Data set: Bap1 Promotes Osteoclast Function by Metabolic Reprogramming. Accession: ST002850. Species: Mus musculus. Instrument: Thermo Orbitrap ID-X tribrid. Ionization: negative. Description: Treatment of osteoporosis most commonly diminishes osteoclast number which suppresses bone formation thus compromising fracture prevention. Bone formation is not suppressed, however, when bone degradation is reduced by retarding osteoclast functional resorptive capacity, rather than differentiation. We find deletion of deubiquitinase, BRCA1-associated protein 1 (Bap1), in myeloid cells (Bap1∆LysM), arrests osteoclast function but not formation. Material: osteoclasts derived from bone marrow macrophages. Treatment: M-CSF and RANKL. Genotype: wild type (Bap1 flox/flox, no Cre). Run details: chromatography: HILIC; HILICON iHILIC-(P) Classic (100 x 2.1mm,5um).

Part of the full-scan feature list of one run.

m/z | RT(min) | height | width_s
444.209 | 4.56 | 2.5e3 | 14
115.076 | 4.56 | 2.4e3 | 49
193.072 | 4.56 | 2.3e3 | 9
171.077 | 4.56 | 1.8e3 | 11
158.036 | 4.56 | 1.6e3 | 30
155.108 | 4.56 | 1.5e3 | 21
712.376 | 4.59 | 7.6e3 | 9
179.997 | 4.59 | 6.9e3 | 14
267.025 | 4.59 | 5.6e3 | 9
152.996 | 4.59 | 4.4e3 | 7
135.971 | 4.59 | 3.4e3 | 55
268.105 | 4.59 | 3.4e3 | 11
96.960 | 4.59 | 3.1e3 | 44
349.016 | 4.59 | 2.7e3 | 7
419.008 | 4.59 | 2.4e3 | 7
400.256 | 4.59 | 2.2e3 | 11
141.067 | 4.59 | 2.0e3 | 29
272.883 | 4.59 | 1.9e3 | 16
91.024 | 4.59 | 1.7e3 | 21
161.082 | 4.59 | 1.7e3 | 21
187.134 | 4.59 | 1.6e3 | 16
123.902 | 4.61 | 3.2e4 | 11
306.077 | 4.61 | 1.9e4 | 12
257.055 | 4.61 | 1.2e4 | 9
712.385 | 4.61 | 1.2e4 | 11
152.535 | 4.61 | 1.0e4 | 9
269.014 | 4.61 | 6.5e3 | 9
144.975 | 4.61 | 5.9e3 | 48
346.992 | 4.61 | 4.9e3 | 9
86.025 | 4.61 | 4.2e3 | 49
117.069 | 4.61 | 2.8e3 | 7
705.874 | 4.61 | 2.5e3 | 9
122.036 | 4.61 | 2.4e3 | 37
163.018 | 4.61 | 2.3e3 | 14
195.906 | 4.61 | 2.3e3 | 27
359.157 | 4.61 | 2.2e3 | 21
77.970 | 4.61 | 2.1e3 | 49
286.177 | 4.61 | 1.9e3 | 7
128.072 | 4.61 | 1.9e3 | 20
116.074 | 4.64 | 7.3e3 | 9
322.114 | 4.64 | 5.8e3 | 7
246.017 | 4.64 | 5.0e3 | 20
235.954 | 4.64 | 4.8e3 | 29
493.594 | 4.64 | 4.5e3 | 7
154.062 | 4.64 | 3.8e3 | 12
243.124 | 4.64 | 3.2e3 | 32
116.959 | 4.64 | 2.6e3 | 46
421.247 | 4.64 | 1.8e3 | 12
740.896 | 4.67 | 2.0e4 | 11
740.886 | 4.67 | 1.3e4 | 11
100.986 | 4.67 | 9.9e3 | 27
97.041 | 4.67 | 8.4e3 | 56
219.099 | 4.67 | 5.7e3 | 11
665.301 | 4.67 | 3.9e3 | 11
131.035 | 4.70 | 3.1e4 | 11
242.080 | 4.70 | 2.5e4 | 7
88.040 | 4.70 | 2.0e4 | 12
211.001 | 4.70 | 1.4e4 | 11
75.009 | 4.70 | 1.3e4 | 12
179.056 | 4.70 | 1.3e4 | 7
188.068 | 4.70 | 1.3e4 | 9
147.030 | 4.70 | 1.3e4 | 32
145.062 | 4.70 | 8.5e3 | 9
147.041 | 4.70 | 4.8e3 | 7
391.210 | 4.70 | 4.5e3 | 12
421.724 | 4.70 | 3.8e3 | 7
93.019 | 4.70 | 3.3e3 | 36
251.063 | 4.70 | 2.8e3 | 7
259.105 | 4.70 | 2.5e3 | 12
104.035 | 4.70 | 2.1e3 | 19
100.004 | 4.70 | 2.1e3 | 58
289.116 | 4.70 | 2.0e3 | 16
134.047 | 4.73 | 3.4e4 | 21
215.033 | 4.73 | 3.1e4 | 11
98.025 | 4.73 | 2.5e4 | 28
96.970 | 4.73 | 2.0e4 | 26
116.928 | 4.73 | 2.0e4 | 28
99.020 | 4.73 | 1.9e4 | 47
87.009 | 4.73 | 1.6e4 | 112
242.052 | 4.73 | 1.5e4 | 12
283.078 | 4.73 | 1.3e4 | 34
217.030 | 4.73 | 1.1e4 | 7
161.045 | 4.73 | 1.0e4 | 19
288.120 | 4.73 | 1.0e4 | 7
361.007 | 4.73 | 7.8e3 | 7
178.040 | 4.73 | 7.8e3 | 9
283.030 | 4.73 | 6.3e3 | 9
411.188 | 4.73 | 5.6e3 | 9
551.282 | 4.73 | 5.0e3 | 7
348.087 | 4.73 | 4.7e3 | 9
272.089 | 4.73 | 4.5e3 | 9
216.063 | 4.73 | 4.1e3 | 7
418.141 | 4.73 | 3.7e3 | 9
422.684 | 4.73 | 3.7e3 | 7
117.929 | 4.73 | 3.6e3 | 18
585.344 | 4.73 | 2.8e3 | 14
166.018 | 4.73 | 2.7e3 | 20
343.235 | 4.73 | 2.5e3 | 14
414.272 | 4.73 | 2.5e3 | 9
138.987 | 4.73 | 2.2e3 | 39
